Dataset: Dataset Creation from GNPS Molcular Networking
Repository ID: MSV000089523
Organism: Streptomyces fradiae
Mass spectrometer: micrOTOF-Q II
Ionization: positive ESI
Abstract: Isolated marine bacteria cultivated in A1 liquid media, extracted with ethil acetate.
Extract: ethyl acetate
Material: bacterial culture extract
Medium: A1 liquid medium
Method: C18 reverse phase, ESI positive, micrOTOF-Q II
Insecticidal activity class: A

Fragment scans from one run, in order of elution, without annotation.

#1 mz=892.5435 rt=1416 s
92.0484 | 52
103.0471 | 58
121.0958 | 54
279.2150 | 63
293.2119 | 100
323.1682 | 62
327.1933 | 70
362.1147 | 72
393.2239 | 56
465.3063 | 69
467.2258 | 55
468.2054 | 55
469.2147 | 56
549.3142 | 58
614.0512 | 59
754.1968 | 58
759.4625 | 97
877.4980 | 76

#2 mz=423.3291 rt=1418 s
109.0513 | 39
110.1071 | 19
144.0515 | 18
293.2120 | 22
294.2012 | 19
307.1595 | 21
325.1456 | 26
330.1327 | 21
348.1366 | 36
355.2578 | 45
366.1418 | 100
375.1873 | 19
389.2926 | 19
403.3368 | 19
407.3426 | 35
409.2673 | 22
414.3971 | 21
421.3589 | 19

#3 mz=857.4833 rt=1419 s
338.1318 | 14
348.1112 | 88
349.1151 | 100
350.1164 | 19
351.1348 | 8
362.1260 | 48
363.1314 | 37
393.1354 | 7
394.1556 | 33
395.1571 | 18
404.1380 | 9
405.1404 | 24
436.1581 | 19
437.1690 | 19
468.2150 | 9
840.4628 | 23
841.4894 | 12
857.4873 | 9

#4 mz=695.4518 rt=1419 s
270.0299 | 2
295.1294 | 2
305.1212 | 2
337.2201 | 2
338.1501 | 2
381.1718 | 17
382.1653 | 2
386.1927 | 2
439.2187 | 5
463.2924 | 2
467.1965 | 2
481.3344 | 2
546.3442 | 4
547.3501 | 2
619.3940 | 10
620.4128 | 4
693.4430 | 4
695.4500 | 100

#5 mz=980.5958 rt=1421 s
103.0501 | 9
105.0682 | 93
106.0705 | 18
133.0863 | 6
147.0749 | 7
270.1518 | 6
312.1247 | 5
329.1950 | 5
338.1253 | 6
373.2203 | 7
374.2179 | 7
375.2224 | 6
515.3163 | 8
879.4898 | 5
888.7286 | 4
964.5673 | 13
965.5770 | 13
980.5857 | 100

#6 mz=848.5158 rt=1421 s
103.0509 | 27
105.0696 | 91
113.0525 | 20
121.0587 | 23
133.0816 | 47
147.0786 | 39
299.2594 | 100
300.2530 | 25
373.2095 | 36
374.2123 | 24
428.2723 | 22
485.2784 | 24
603.3217 | 29
728.4304 | 21
831.5058 | 34
832.4999 | 80
833.4804 | 39
848.5154 | 89

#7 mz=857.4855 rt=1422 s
338.1326 | 18
348.1112 | 100
349.1133 | 92
350.1183 | 22
361.1198 | 16
362.1295 | 40
363.1285 | 39
364.1334 | 14
394.1440 | 33
395.1559 | 20
396.1723 | 9
436.1607 | 32
437.1705 | 9
438.1546 | 12
467.2038 | 15
468.1923 | 10
822.4531 | 18
840.4953 | 24

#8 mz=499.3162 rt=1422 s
91.0475 | 3
103.0513 | 7
105.0691 | 100
106.0740 | 14
107.0772 | 3
114.0587 | 3
117.0942 | 7
168.0697 | 3
269.1574 | 4
291.1932 | 4
301.1530 | 3
313.1721 | 4
327.1611 | 5
341.2068 | 3
373.2081 | 8
456.3432 | 3
496.3527 | 6
497.3618 | 19

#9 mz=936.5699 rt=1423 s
105.0669 | 100
212.1104 | 10
225.1354 | 13
272.9763 | 10
349.1115 | 16
373.2121 | 10
375.2177 | 20
433.1121 | 10
434.8656 | 11
467.2066 | 16
473.2996 | 9
513.3277 | 10
659.5170 | 10
828.0728 | 10
916.8055 | 13
920.5144 | 15
921.3591 | 10
921.5339 | 13

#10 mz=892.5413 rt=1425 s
105.0657 | 100
130.0797 | 28
148.0752 | 25
272.1600 | 33
313.2569 | 32
348.1923 | 27
380.3495 | 25
385.1801 | 34
414.0844 | 37
425.1980 | 25
435.1829 | 34
457.1789 | 28
463.2902 | 25
560.1514 | 25
781.3970 | 35
876.5370 | 59
877.5169 | 45
879.5078 | 38

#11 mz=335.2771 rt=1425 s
105.0663 | 100
108.0367 | 59
130.0349 | 63
215.0463 | 18
215.7955 | 18
246.9195 | 24
254.8552 | 45
270.1182 | 36
274.0944 | 26
275.0585 | 40
280.2460 | 51
287.6973 | 22
291.2664 | 21
293.2216 | 33
298.2634 | 41
315.1284 | 49
317.2538 | 36
333.1436 | 46

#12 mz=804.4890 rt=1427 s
103.0560 | 5
105.0676 | 80
106.0762 | 6
121.0642 | 9
133.0764 | 6
345.1626 | 4
348.1158 | 4
415.1909 | 4
417.2428 | 5
426.2775 | 4
428.1906 | 4
491.1964 | 4
549.3242 | 5
787.4586 | 38
788.4661 | 36
789.4656 | 10
790.4853 | 4
804.4870 | 100

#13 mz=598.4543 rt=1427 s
99.0471 | 34
115.0769 | 72
157.1190 | 28
285.0771 | 27
309.2356 | 33
310.2316 | 26
331.2537 | 31
336.1044 | 26
343.1927 | 31
402.6711 | 24
414.2874 | 24
425.3170 | 25
450.1557 | 26
513.3262 | 22
515.3827 | 22
581.4149 | 100
581.6261 | 28
582.4125 | 62

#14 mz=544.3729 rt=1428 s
105.0683 | 6
292.0487 | 5
321.2303 | 5
337.2467 | 11
338.2307 | 4
355.2606 | 100
356.2607 | 22
357.2686 | 8
373.2687 | 21
374.2614 | 4
411.2500 | 4
417.2187 | 5
491.2925 | 4
528.3271 | 5
529.3076 | 5
542.1456 | 12
542.3431 | 5
544.3695 | 9

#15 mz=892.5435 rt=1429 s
105.0676 | 100
106.0674 | 31
116.0685 | 10
133.0794 | 14
225.1233 | 14
328.0820 | 9
337.1304 | 10
338.1107 | 9
374.2103 | 18
376.2199 | 9
423.2509 | 8
551.5218 | 9
552.5009 | 9
603.3007 | 8
614.7977 | 9
794.5908 | 9
876.5525 | 22
877.5236 | 47

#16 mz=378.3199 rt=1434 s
93.0642 | 9
105.0616 | 13
106.0720 | 11
145.1219 | 100
265.9811 | 9
287.0993 | 8
291.1903 | 8
301.1761 | 9
314.2363 | 8
317.2227 | 8
328.1725 | 12
343.2249 | 8
346.1743 | 8
358.2667 | 12
360.2198 | 12
361.2709 | 12
362.2380 | 10
376.2372 | 11

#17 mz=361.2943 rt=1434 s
105.0319 | 100
107.1183 | 7
117.0612 | 8
124.0571 | 8
163.0779 | 8
255.2479 | 9
273.1656 | 10
281.0447 | 9
285.1899 | 7
291.2703 | 12
295.1056 | 10
300.2308 | 8
327.1212 | 8
332.1737 | 7
342.0914 | 13
345.1601 | 7
346.1879 | 9
359.2045 | 30

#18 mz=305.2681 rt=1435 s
105.0685 | 73
118.0737 | 63
137.0836 | 15
155.1015 | 98
264.0019 | 100
265.9675 | 56
266.0910 | 61
268.0963 | 42
285.2272 | 71
287.2050 | 71
287.2975 | 87
288.2605 | 87

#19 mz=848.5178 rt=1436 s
103.0511 | 8
105.0669 | 100
106.0706 | 27
121.0651 | 15
131.0810 | 10
133.0871 | 6
299.2511 | 12
300.2522 | 5
327.1622 | 7
341.2954 | 10
373.2194 | 7
374.2172 | 8
625.4382 | 5
728.4302 | 8
831.4780 | 10
832.4873 | 56
833.4990 | 23
848.5134 | 62

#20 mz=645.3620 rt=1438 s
109.0995 | 26
307.1734 | 30
317.2149 | 26
355.2683 | 29
373.2820 | 30
387.2613 | 33
405.2679 | 50
415.2610 | 23
429.2892 | 32
447.2795 | 60
448.2903 | 23
465.2954 | 50
507.2989 | 71
511.2577 | 48
512.2837 | 19
567.3314 | 100
568.3406 | 48
611.5162 | 45

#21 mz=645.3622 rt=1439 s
107.0914 | 44
309.1751 | 36
355.2605 | 85
373.2700 | 72
375.2506 | 32
387.2553 | 84
405.2680 | 34
406.2739 | 32
415.2698 | 39
429.3100 | 50
447.2704 | 79
465.2851 | 74
507.3054 | 68
511.2836 | 46
525.3146 | 41
567.3297 | 100
568.3368 | 84
629.5085 | 37

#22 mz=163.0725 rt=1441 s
95.9182 | 27
103.0487 | 38
105.0624 | 100
115.0502 | 46

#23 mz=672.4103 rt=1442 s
103.0485 | 8
105.0702 | 91
106.0708 | 16
133.0895 | 8
270.0296 | 5
309.1877 | 6
313.1846 | 5
357.2139 | 7
373.2150 | 28
551.3144 | 69
552.3136 | 18
655.3792 | 100
656.3817 | 41
657.3648 | 15
669.4166 | 7
670.4186 | 8
670.5328 | 6
672.4082 | 93

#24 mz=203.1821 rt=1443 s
91.0507 | 46
93.0679 | 5
102.0623 | 3
103.0479 | 33
104.0599 | 8
105.0694 | 100
106.0702 | 26
107.0833 | 13
109.0980 | 5
115.0566 | 13
117.0740 | 13
118.0736 | 7
119.0826 | 25
120.0876 | 3
121.0960 | 6
145.1153 | 4
147.1161 | 49
179.1939 | 4

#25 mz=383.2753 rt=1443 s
99.0805 | 50
106.0610 | 70
109.1091 | 52
181.0641 | 48
255.2095 | 68
283.2010 | 59
288.2665 | 55
322.2783 | 62
333.2293 | 63
337.2363 | 70
349.3144 | 56
352.3565 | 46
363.3091 | 51
364.1797 | 100
366.1920 | 61
367.1354 | 50
367.2360 | 61
381.2668 | 88

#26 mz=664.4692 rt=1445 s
102.0880 | 8
321.2366 | 7
341.3026 | 6
373.2768 | 12
447.2996 | 9
504.2968 | 14
507.3090 | 6
508.3156 | 8
609.4990 | 32
610.4825 | 20
627.5085 | 27
628.5082 | 12
645.5182 | 16
646.5176 | 9
647.4387 | 51
648.4351 | 28
649.4352 | 7
664.4714 | 100

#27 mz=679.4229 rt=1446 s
291.2260 | 18
295.1169 | 27
337.1118 | 13
338.1286 | 23
350.1285 | 28
351.1273 | 15
383.1250 | 11
409.2994 | 11
467.2150 | 14
468.2055 | 11
518.3192 | 100
519.3137 | 39
520.3332 | 19
532.3336 | 12
533.3367 | 16
537.4819 | 23
538.4885 | 17
677.3942 | 21

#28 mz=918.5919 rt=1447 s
273.1461 | 35
317.1336 | 33
326.1617 | 35
338.1199 | 28
409.3069 | 28
453.6518 | 36
455.3582 | 28
456.1901 | 33
467.2026 | 100
468.1096 | 27
496.3360 | 30
522.3900 | 33
563.5643 | 28
653.4465 | 34
728.4486 | 28
760.4443 | 41
903.6108 | 36
904.4872 | 31

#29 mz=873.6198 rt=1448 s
309.2545 | 26
318.2118 | 13
320.2398 | 20
336.2425 | 13
338.2465 | 37
339.2294 | 17
355.2589 | 23
412.2926 | 49
413.2845 | 75
414.2887 | 41
431.2927 | 17
768.5057 | 12
823.5716 | 12
839.5963 | 24
857.5851 | 91
858.5939 | 100
859.5996 | 45
860.6179 | 12

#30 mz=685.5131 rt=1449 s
95.0811 | 6
323.3131 | 4
327.2945 | 12
328.2909 | 4
345.2954 | 30
346.3007 | 7
347.2948 | 4
360.1145 | 4
387.2831 | 4
389.2271 | 4
421.3075 | 4
454.1358 | 4
461.3253 | 4
601.2809 | 4
651.4705 | 5
652.5103 | 5
683.4517 | 7
685.5057 | 100

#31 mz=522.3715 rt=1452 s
96.0387 | 61
107.0768 | 36
108.0763 | 30
270.0725 | 91
288.0817 | 100
299.1554 | 27
309.1895 | 35
344.0756 | 30
353.2128 | 27
386.1185 | 40
387.2856 | 28
404.1476 | 25
425.3217 | 40
442.2747 | 25
459.2614 | 36
502.3038 | 50
520.1926 | 94
520.3449 | 28

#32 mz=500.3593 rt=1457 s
95.0770 | 63
105.0616 | 64
106.0689 | 49
109.0965 | 47
115.1075 | 47
270.0370 | 66
341.2006 | 47
362.0443 | 45
363.9240 | 46
387.3274 | 46
415.2464 | 68
427.3527 | 54
457.3378 | 55
481.3553 | 78
483.3735 | 68
497.3460 | 80
498.3842 | 71
500.3594 | 100

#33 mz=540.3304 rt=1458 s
103.0605 | 10
105.0682 | 100
106.0660 | 11
107.0779 | 14
292.0527 | 37
315.1761 | 69
315.2714 | 20
316.1923 | 20
351.1440 | 10
399.2446 | 22
400.2544 | 9
419.2393 | 89
420.2455 | 17
421.2299 | 22
523.3051 | 19
537.3297 | 18
537.4636 | 12
538.3665 | 19

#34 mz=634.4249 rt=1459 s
116.1115 | 28
270.0594 | 35
279.1591 | 43
291.2181 | 68
317.2162 | 36
323.0771 | 45
331.2114 | 28
333.1885 | 28
335.2537 | 35
338.0907 | 29
350.1004 | 35
357.1923 | 32
489.3408 | 32
497.3531 | 29
616.4287 | 31
618.3942 | 43
631.3532 | 38
632.4881 | 100

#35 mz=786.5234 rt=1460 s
111.0381 | 9
303.1117 | 5
351.1315 | 6
359.2766 | 7
381.2531 | 5
390.3001 | 6
399.2535 | 5
417.2067 | 5
418.1981 | 6
419.1568 | 5
489.1945 | 15
490.1884 | 5
531.3408 | 7
769.4898 | 53
770.4966 | 36
771.5034 | 17
772.4774 | 9
786.5226 | 100

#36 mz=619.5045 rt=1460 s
102.0889 | 9
277.2110 | 8
297.1727 | 8
317.1935 | 7
319.2231 | 6
321.2346 | 15
329.1873 | 7
338.1165 | 7
457.3611 | 6
523.4141 | 7
541.4346 | 6
583.4695 | 29
584.5118 | 6
601.4909 | 100
602.4936 | 42
603.4182 | 27
604.4077 | 14
617.4159 | 13

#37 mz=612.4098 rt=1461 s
105.0677 | 75
110.0647 | 68
283.1719 | 85
317.2018 | 94
318.2101 | 52
320.2260 | 46
323.2102 | 70
339.0299 | 45
339.1800 | 65
343.2380 | 80
394.2493 | 100
415.2573 | 51
477.0442 | 45
557.4005 | 59
582.3802 | 45
595.4423 | 50
596.3248 | 51
610.3592 | 68

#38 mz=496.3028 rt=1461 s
88.0827 | 10
101.0568 | 11
102.1237 | 10
103.0529 | 12
105.0693 | 100
149.0867 | 10
215.1375 | 10
271.1505 | 48
272.1522 | 13
284.1063 | 11
327.1151 | 10
329.2465 | 17
375.2241 | 27
476.3011 | 12
479.2484 | 18
481.3854 | 10
493.3206 | 21
494.2698 | 22

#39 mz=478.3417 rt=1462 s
108.0346 | 37
133.0942 | 57
278.2198 | 36
289.2619 | 35
304.1905 | 35
324.1527 | 40
335.1580 | 40
341.1951 | 38
343.2190 | 39
350.1305 | 55
395.3320 | 36
415.2477 | 95
422.2337 | 36
425.2964 | 57
444.2907 | 60
459.2812 | 44
476.2492 | 35
476.3604 | 100

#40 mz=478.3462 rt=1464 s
100.0730 | 30
263.1132 | 36
265.1561 | 37
275.1746 | 29
280.2270 | 30
284.1726 | 44
291.2097 | 51
309.1882 | 51
337.1742 | 31
343.2342 | 31
384.7322 | 31
397.2356 | 38
445.3210 | 35
457.1279 | 29
459.2312 | 35
460.3259 | 39
462.3262 | 36
476.3289 | 100

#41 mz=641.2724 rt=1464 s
133.0621 | 100
293.2143 | 19
306.1072 | 33
309.1881 | 19
326.1704 | 21
333.0939 | 24
343.1980 | 31
348.1118 | 85
362.1162 | 20
365.2542 | 30
393.2390 | 21
466.1861 | 24
467.2074 | 67
591.3644 | 22
627.4607 | 23
638.4280 | 26
639.2167 | 20
639.4614 | 94

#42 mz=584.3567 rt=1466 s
103.0485 | 5
105.0670 | 98
106.0734 | 9
107.0761 | 3
121.0603 | 7
133.0808 | 9
271.1502 | 4
313.1720 | 7
315.1859 | 3
359.2024 | 55
360.2017 | 9
373.2183 | 11
411.3531 | 8
463.2666 | 100
464.2700 | 24
567.3259 | 36
568.3337 | 10
584.3600 | 7

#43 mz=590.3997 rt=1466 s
105.0637 | 35
283.1716 | 78
291.2343 | 100
297.1729 | 61
319.2184 | 46
320.2371 | 53
321.2334 | 67
324.2573 | 34
342.2082 | 43
354.2222 | 61
395.3101 | 35
439.2895 | 38
448.1727 | 35
457.3311 | 48
498.8218 | 37
547.3225 | 35
574.3616 | 37
588.3052 | 48

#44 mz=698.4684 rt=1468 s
99.0358 | 17
335.1324 | 8
373.2220 | 6
375.2502 | 6
393.2335 | 6
489.1940 | 8
549.3735 | 6
639.4559 | 9
653.3486 | 7
679.2644 | 7
681.4343 | 89
681.6550 | 7
682.4409 | 43
683.4501 | 13
684.4116 | 7
695.4297 | 9
696.4608 | 13
698.4683 | 100

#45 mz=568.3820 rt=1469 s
93.0671 | 47
105.0678 | 54
121.0630 | 56
123.0804 | 47
129.0764 | 37
270.0345 | 100
283.1849 | 36
291.2165 | 55
321.2476 | 57
331.0974 | 47
373.2539 | 34
414.2743 | 37
432.8965 | 35
455.0322 | 33
479.3416 | 57
535.3147 | 66
551.3164 | 47
566.3692 | 48

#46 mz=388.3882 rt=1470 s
91.0511 | 4
106.0641 | 1
109.0964 | 1
112.0484 | 1
117.0790 | 1
118.0518 | 1
245.8549 | 1
296.3292 | 11
299.3348 | 1
317.2569 | 1
353.2715 | 1
354.2563 | 2
355.2296 | 1
370.1801 | 1
386.0729 | 1
386.1928 | 1
386.3087 | 2
388.3906 | 100

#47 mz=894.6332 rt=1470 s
285.1547 | 29
291.2252 | 38
317.1927 | 32
336.1037 | 29
338.1252 | 44
348.1135 | 100
349.1205 | 29
353.2154 | 44
362.1228 | 53
394.1640 | 42
443.2352 | 28
467.1942 | 56
490.3189 | 29
563.4741 | 34
780.1168 | 46
814.3099 | 40
878.4314 | 36
879.5129 | 32

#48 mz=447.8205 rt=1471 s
107.0953 | 60
111.0784 | 50
113.1346 | 49
267.1233 | 56
312.1800 | 67
318.2219 | 49
321.2568 | 49
335.1198 | 64
336.1714 | 55
374.0913 | 58
376.1621 | 58
403.0850 | 81
414.2998 | 52
415.2997 | 86
427.2716 | 52
428.3113 | 79
431.2208 | 100
445.2672 | 98

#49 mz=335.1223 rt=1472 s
91.0530 | 64
130.0422 | 98
144.0738 | 82
274.0952 | 38
285.2445 | 100
287.2044 | 34
293.2045 | 82
293.8322 | 15
298.8092 | 26
299.2280 | 41
317.2395 | 95
333.1789 | 97
333.4055 | 20

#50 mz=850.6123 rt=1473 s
117.0849 | 12
133.0795 | 24
287.2561 | 16
289.2513 | 12
293.2143 | 13
295.1146 | 12
356.0409 | 13
406.1804 | 13
423.3166 | 20
449.2686 | 14
468.2230 | 14
520.2277 | 12
539.0743 | 13
737.3604 | 12
834.5695 | 17
835.5773 | 17
837.5483 | 16
850.6044 | 100

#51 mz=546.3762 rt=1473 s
121.0603 | 97
122.0605 | 33
147.0889 | 46
165.0918 | 38
291.2317 | 100
292.2345 | 41
315.1806 | 40
335.2556 | 45
353.2511 | 34
389.2433 | 32
403.2456 | 32
413.2603 | 39
470.2724 | 36
484.3336 | 43
503.2943 | 41
544.2296 | 35
544.3487 | 62
546.3802 | 86

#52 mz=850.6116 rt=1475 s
94.0578 | 18
100.0348 | 17
119.0793 | 21
310.1932 | 17
331.1855 | 20
407.1891 | 20
458.2090 | 20
483.2948 | 19
511.3168 | 18
566.3019 | 17
580.3474 | 19
605.3394 | 27
722.0430 | 18
739.3258 | 18
816.5515 | 28
834.5722 | 39
835.6152 | 22
850.6143 | 100

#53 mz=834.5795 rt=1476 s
227.2026 | 35
301.0554 | 56
356.0620 | 57
364.1523 | 51
371.1992 | 38
391.1337 | 35
465.1886 | 55
507.2607 | 47
518.1735 | 37
559.2503 | 38
574.9753 | 45
586.3979 | 36
587.3387 | 37
596.2649 | 36
817.6044 | 35
818.5372 | 58
819.5298 | 68
834.5701 | 100

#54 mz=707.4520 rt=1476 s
88.0722 | 11
130.0829 | 46
309.0961 | 13
311.1603 | 7
312.1288 | 7
336.1080 | 86
337.1105 | 31
338.1021 | 13
350.1277 | 9
436.2625 | 6
467.1982 | 9
559.3825 | 7
578.3702 | 91
579.3799 | 28
691.4552 | 16
704.4150 | 8
705.5402 | 10
707.4474 | 100

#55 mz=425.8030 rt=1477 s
111.1032 | 27
113.0561 | 34
133.0958 | 32
283.1699 | 38
294.0873 | 27
310.2909 | 46
310.3739 | 28
324.3174 | 100
325.3254 | 64
355.2522 | 97
362.3860 | 30
368.2292 | 28
373.2731 | 35
387.2045 | 28
389.2670 | 49
410.2299 | 45
423.3180 | 55
424.3009 | 60

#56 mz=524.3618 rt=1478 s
91.0520 | 76
119.0828 | 51
121.0660 | 100
130.1543 | 65
133.0858 | 81
291.2285 | 97
295.1950 | 59
309.2525 | 56
335.2522 | 81
341.1984 | 61
386.2362 | 54
441.2612 | 51
480.3346 | 72
495.3137 | 46
521.3376 | 45
522.3513 | 80
522.5502 | 51
524.3610 | 72

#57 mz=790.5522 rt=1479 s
107.0830 | 4
111.1142 | 5
311.2080 | 4
315.2425 | 7
329.2230 | 3
348.1085 | 3
359.2805 | 6
403.3129 | 4
494.2622 | 4
603.5121 | 4
605.5497 | 24
606.5421 | 3
657.3303 | 3
690.4968 | 4
773.5288 | 18
774.5464 | 7
775.5221 | 6
790.5492 | 100

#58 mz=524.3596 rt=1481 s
96.0367 | 18
105.0668 | 16
107.0730 | 20
121.0623 | 22
133.0927 | 24
273.2189 | 12
283.1831 | 13
291.2306 | 100
304.1781 | 12
310.2038 | 15
327.2440 | 13
328.1985 | 17
335.2484 | 30
336.2581 | 17
481.3197 | 14
489.3166 | 13
495.3264 | 21
522.2233 | 12

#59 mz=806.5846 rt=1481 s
265.1692 | 5
287.2563 | 6
297.1706 | 5
309.1937 | 5
336.1738 | 4
367.1437 | 3
371.1999 | 4
449.3675 | 4
690.0918 | 4
695.3843 | 4
772.5480 | 10
773.5322 | 4
789.5580 | 16
790.5667 | 14
791.5646 | 8
792.5391 | 5
793.5579 | 8
806.5820 | 100

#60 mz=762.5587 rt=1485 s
281.0986 | 2
287.2610 | 2
367.1334 | 3
393.2380 | 1
441.2618 | 2
453.1638 | 3
551.5038 | 7
552.5065 | 2
591.3653 | 1
701.5049 | 1
745.5280 | 17
746.5334 | 8
747.5266 | 3
749.4940 | 5
755.7660 | 2
759.4909 | 1
760.5253 | 4
762.5529 | 100
